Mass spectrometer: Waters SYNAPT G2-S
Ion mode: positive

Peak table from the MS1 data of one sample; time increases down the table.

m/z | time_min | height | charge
836.7567 | 19.84 | 5.0e2 | -
237.0798 | 19.84 | 4.6e2 | -
696.4315 | 19.84 | 4.0e2 | -
835.7504 | 19.84 | 3.9e2 | -
431.0828 | 19.84 | 3.2e2 | -
614.1783 | 19.90 | 1.2e3 | -
707.1280 | 19.90 | 1.2e3 | 1
822.7552 | 19.90 | 4.8e2 | -
149.0964 | 19.90 | 3.8e2 | -
509.3577 | 19.90 | 3.4e2 | -
268.3000 | 19.90 | 3.4e2 | -
609.3879 | 19.90 | 2.7e2 | -
487.5035 | 19.98 | 8.8e2 | -
823.7431 | 19.98 | 4.4e2 | -
621.3985 | 19.98 | 4.2e2 | -
271.1529 | 19.98 | 4.0e2 | -
371.3251 | 19.98 | 3.7e2 | -
225.1610 | 19.98 | 3.5e2 | -
717.3637 | 19.98 | 3.1e2 | -
786.5854 | 19.98 | 2.6e2 | -
728.5926 | 19.98 | 2.4e2 | -
228.2668 | 19.98 | 2.2e2 | -
252.1724 | 20.04 | 4.2e2 | -
165.1387 | 20.04 | 3.1e2 | -
329.1942 | 20.04 | 2.4e2 | -
182.1913 | 20.10 | 6.0e2 | -
170.1287 | 20.10 | 5.4e2 | -
837.2486 | 20.10 | 4.6e2 | -
439.1909 | 20.10 | 4.5e2 | -
230.1511 | 20.10 | 4.0e2 | -
211.1817 | 20.10 | 3.7e2 | -
561.3754 | 20.10 | 3.5e2 | -
369.3811 | 20.18 | 7.0e2 | -
111.0919 | 20.18 | 6.8e2 | -
848.7650 | 20.18 | 5.3e2 | 1
723.5025 | 20.18 | 5.3e2 | -
129.1018 | 20.18 | 5.2e2 | -
369.4272 | 20.18 | 3.8e2 | -
119.0862 | 20.18 | 3.5e2 | -
320.7152 | 20.18 | 3.2e2 | -
632.1127 | 20.18 | 2.7e2 | -
224.1644 | 20.18 | 2.6e2 | -
241.2724 | 20.23 | 5.2e2 | -
362.3665 | 20.23 | 4.7e2 | -
752.6305 | 20.23 | 3.7e2 | -
608.3912 | 20.23 | 3.5e2 | -
838.2238 | 20.23 | 3.2e2 | -
246.1268 | 20.23 | 3.0e2 | -
817.6612 | 20.23 | 2.7e2 | -
823.7583 | 20.23 | 2.5e2 | -
282.0538 | 20.31 | 6.2e2 | -
476.3050 | 20.31 | 5.3e2 | -
206.1154 | 20.31 | 3.4e2 | -
680.4766 | 20.31 | 3.4e2 | -
223.0629 | 20.31 | 2.0e2 | -
215.1274 | 20.31 | 1.9e2 | -
723.5139 | 20.37 | 6.6e2 | -
347.3132 | 20.37 | 4.4e2 | -
652.4110 | 20.37 | 4.2e2 | -
644.4903 | 20.37 | 3.8e2 | -
792.6683 | 20.37 | 2.9e2 | 1
381.1098 | 20.37 | 2.9e2 | -
278.1082 | 20.37 | 2.9e2 | -
539.1630 | 20.45 | 5.2e2 | -
280.0927 | 20.45 | 4.5e2 | -
711.2057 | 20.45 | 4.3e2 | -
264.1949 | 20.45 | 3.7e2 | -
709.4443 | 20.45 | 3.4e2 | -
184.1818 | 20.45 | 3.0e2 | -
546.3999 | 20.45 | 2.7e2 | -
459.2761 | 20.51 | 3.4e2 | -
104.1077 | 20.51 | 2.7e2 | -
611.3634 | 20.51 | 2.6e2 | -
325.2106 | 20.51 | 2.6e2 | -
153.0905 | 20.57 | 1.6e3 | -
753.2334 | 20.57 | 5.0e2 | -
117.1140 | 20.57 | 4.8e2 | -
181.1340 | 20.57 | 3.9e2 | -
241.2347 | 20.57 | 3.8e2 | -
296.2945 | 20.57 | 3.7e2 | -
101.0601 | 20.57 | 2.4e2 | -
209.0119 | 20.65 | 3.5e2 | -
211.1797 | 20.65 | 3.1e2 | -
155.0874 | 20.71 | 5.0e2 | -
689.2075 | 20.71 | 4.9e2 | -
319.2831 | 20.71 | 3.2e2 | -
664.4649 | 20.71 | 3.1e2 | -
349.3289 | 20.71 | 2.4e2 | -
727.2166 | 20.78 | 9.8e2 | 1
541.2555 | 20.78 | 4.7e2 | -
181.1577 | 20.78 | 3.8e2 | -
320.2929 | 20.78 | 3.5e2 | -
266.1956 | 20.78 | 2.9e2 | -
246.1259 | 20.78 | 2.9e2 | -
207.1487 | 20.78 | 2.6e2 | -
496.4173 | 20.78 | 1.9e2 | -
764.2215 | 20.84 | 2.6e2 | -
423.2412 | 20.84 | 2.3e2 | -
804.2413 | 20.92 | 1.3e3 | 1
297.2160 | 20.92 | 3.7e2 | -
